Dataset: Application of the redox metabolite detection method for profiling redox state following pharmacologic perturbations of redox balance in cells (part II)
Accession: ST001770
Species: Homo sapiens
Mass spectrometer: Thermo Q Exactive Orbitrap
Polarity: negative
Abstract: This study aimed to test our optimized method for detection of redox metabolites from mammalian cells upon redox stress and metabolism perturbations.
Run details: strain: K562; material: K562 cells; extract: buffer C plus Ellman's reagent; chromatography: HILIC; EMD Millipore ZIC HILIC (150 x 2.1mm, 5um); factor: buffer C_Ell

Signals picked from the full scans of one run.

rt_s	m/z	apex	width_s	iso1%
1170	432.817	4.4e5	7	8
1170	472.809	2.1e5	7	-
1170	660.721	1.1e5	6	-
1171	326.852	6.3e5	8	4
1171	366.845	4.4e5	5	-
1171	448.790	3.7e5	6	11
1171	488.783	1.9e5	7	-
1171	554.756	1.8e5	5	-
1171	178.934	1.6e5	13	-
1171	594.748	1.0e5	5	-
1171	676.696	9.6e4	4	-
1171	440.803	9.6e4	4	-
1171	610.724	8.6e4	6	-
1171	490.781	6.0e4	4	-
1172	504.757	1.6e5	5	-
1172	570.730	1.5e5	7	-
1172	384.816	7.5e4	7	-
1172	626.697	7.1e4	7	-
1172	692.670	6.9e4	4	-
1173	260.880	1.1e6	10	3
1173	382.819	4.1e5	8	-
1173	115.076	4.1e5	93	-
1173	139.976	3.5e5	7	-
1173	464.764	3.2e5	8	-
1173	586.704	1.8e5	5	-
1173	520.731	1.5e5	8	-
1173	466.762	1.0e5	6	-
1173	184.930	9.6e4	13	-
1173	642.672	6.3e4	4	-
1173	239.140	6.0e4	18	-
1174	342.826	7.2e5	10	3
1174	398.793	4.0e5	10	6
1174	602.677	1.6e5	7	-
1174	604.675	6.1e4	8	-
1175	91.022	8.7e5	31	4
1175	143.108	6.8e5	15	-
1175	156.952	3.7e5	24	-
1175	480.738	3.6e5	9	7
1175	200.942	2.9e5	22	-
1175	536.704	1.7e5	8	-
1175	75.009	1.5e5	100	-
1175	580.696	9.7e4	10	-
1175	98.025	6.3e4	22	-
1175	171.103	6.2e4	28	-
1176	538.702	6.9e4	8	-
1177	182.931	9.9e5	22	-
1177	118.964	1.7e5	9	-
1177	618.653	1.6e5	11	-
1177	856.521	6.3e4	11	-
1178	420.801	1.1e5	18	-
1179	278.852	5.2e5	19	-
1179	620.651	8.0e4	13	-
1179	194.908	7.8e4	20	-
1181	322.842	6.2e4	16	-
1182	414.767	8.7e5	21	-
1182	496.712	6.4e5	17	8
1182	416.764	3.6e5	19	-
1182	320.844	3.5e5	17	-
1182	552.678	2.4e5	21	-
1182	116.955	2.2e5	15	-
1182	554.678	1.4e5	18	-
1182	362.796	7.8e4	11	-
1182	156.920	7.0e4	24	-
1182	396.797	6.9e4	16	-
1182	272.838	6.7e4	21	-
1182	102.056	6.5e4	24	-
1182	500.708	6.4e4	17	-
1182	460.754	6.2e4	21	-
1182	418.763	6.0e4	13	-
1183	634.626	2.2e5	22	15
1184	74.968	7.7e5	13	-
1184	116.956	2.6e5	17	-
1184	378.770	2.5e5	15	-
1184	596.669	2.1e5	22	5
1184	750.560	1.8e5	22	-
1184	458.757	1.7e5	16	-
1184	236.851	1.3e5	21	-
1184	300.860	1.2e5	16	-
1184	256.870	1.1e5	20	-
1184	97.984	1.1e5	22	-
1184	240.864	1.1e5	6	-
1184	872.497	9.8e4	24	-
1184	174.924	8.7e4	24	-
1184	910.452	8.5e4	30	-
1184	736.582	8.4e4	11	-
1184	134.926	7.1e4	30	-
1184	912.451	6.7e4	11	-
1184	706.568	6.7e4	20	-
1184	185.155	6.7e4	28	-
1184	81.046	6.5e4	28	-
1184	651.601	6.0e4	20	-
1186	474.730	7.7e5	16	6
1186	94.981	7.7e5	13	-
1186	612.645	5.4e5	19	-
1186	172.926	5.1e5	24	-
1186	260.906	4.3e5	13	-
1186	254.872	4.1e5	20	-
1186	240.858	3.7e5	18	-
1186	568.653	3.6e5	19	-
1186	536.730	2.3e5	16	12
1186	434.737	1.9e5	14	-
1186	392.785	1.8e5	16	-
1186	177.932	1.8e5	24	-
1186	788.515	1.8e5	24	-
1186	752.558	1.6e5	22	-
1186	928.425	1.5e5	20	-
1186	890.470	1.5e5	13	-
1186	712.602	1.5e5	22	-
1186	516.682	1.3e5	20	-
1186	790.512	1.3e5	20	-
1186	734.583	1.2e5	24	-
1186	576.685	1.1e5	13	-
1186	134.970	9.3e4	20	-
1186	440.770	7.7e4	11	-
1186	636.689	7.6e4	17	-
1186	572.649	7.0e4	13	-
1186	874.495	6.1e4	33	-
1188	216.916	9.9e5	24	-
1188	614.643	3.2e5	20	9
1188	652.598	3.0e5	20	-
1188	116.956	2.2e5	15	-
1188	570.652	2.0e5	16	-
1188	236.874	1.7e5	20	-
1188	218.914	1.7e5	24	-
1188	674.646	1.3e5	16	-
1188	98.949	1.3e5	20	-
1188	714.600	1.1e5	17	-
1188	926.426	1.1e5	24	-
1188	888.472	1.1e5	24	-
1188	141.974	8.5e4	26	-
1188	772.540	8.2e4	35	-
1188	242.895	8.2e4	16	-
1188	262.904	7.6e4	10	-
1188	236.845	6.4e4	11	-
1189	650.600	3.7e5	21	-
1190	143.108	7.1e5	13	-
1190	298.862	5.5e5	17	-
1190	296.824	2.2e5	16	-
1190	574.687	2.0e5	17	-
1190	236.849	1.7e5	20	-
1190	239.863	1.2e5	21	-
1190	398.819	1.2e5	14	-
1190	676.644	1.2e5	12	-
1190	538.728	1.1e5	20	-
1190	850.517	1.0e5	17	-
1190	254.863	1.0e5	21	-
1190	340.814	9.8e4	17	-
1190	116.966	9.4e4	24	-
1190	200.909	8.5e4	22	-
1190	232.905	8.4e4	24	-
1190	236.877	6.9e4	7	-
1190	754.558	6.5e4	22	-
1190	812.560	6.3e4	15	-
1192	654.597	1.1e5	17	-
1192	314.851	9.0e4	26	-
1192	210.882	8.4e4	20	-
1192	310.838	8.1e4	21	-
1192	478.727	7.5e4	15	-
1192	852.515	6.7e4	17	-
1192	892.469	6.1e4	17	-
1192	238.885	6.0e4	9	-
1195	774.539	5.9e4	24	-
1197	116.956	1.7e5	11	-
1201	172.917	1.4e5	61	-
1205	190.036	8.6e4	48	-
1208	221.155	8.8e4	38	-
1208	618.653	7.6e4	18	-
1210	94.981	8.4e5	22	-
1210	91.022	7.2e5	11	-
1212	80.965	1.7e5	46	-
1212	224.166	6.6e4	26	-
1213	480.738	1.4e5	19	-
1213	536.705	7.4e4	20	-
1214	602.678	7.8e4	10	-
1215	398.793	1.8e5	21	-
1219	121.030	3.5e5	9	-
1219	342.826	2.7e5	21	4
1219	464.765	1.0e5	18	-
1219	520.731	6.5e4	14	-
1219	298.877	5.9e4	24	-
1221	91.022	7.6e5	13	-
1221	382.819	1.3e5	21	-
1223	260.880	3.1e5	28	-
1225	326.852	1.8e5	26	-
1225	448.790	6.7e4	19	-
1227	115.076	3.8e5	18	-
1227	121.030	3.5e5	9	-
1227	89.024	2.9e5	20	-
1231	366.845	8.5e4	22	-
1236	100.986	3.9e5	11	-
1241	143.108	5.6e5	7	-
1241	128.035	4.4e5	13	-
1243	94.993	4.9e5	31	-
1243	121.030	3.7e5	18	-
1251	94.981	7.3e5	11	-
1254	91.022	7.7e5	31	-
1254	121.030	4.2e5	9	-
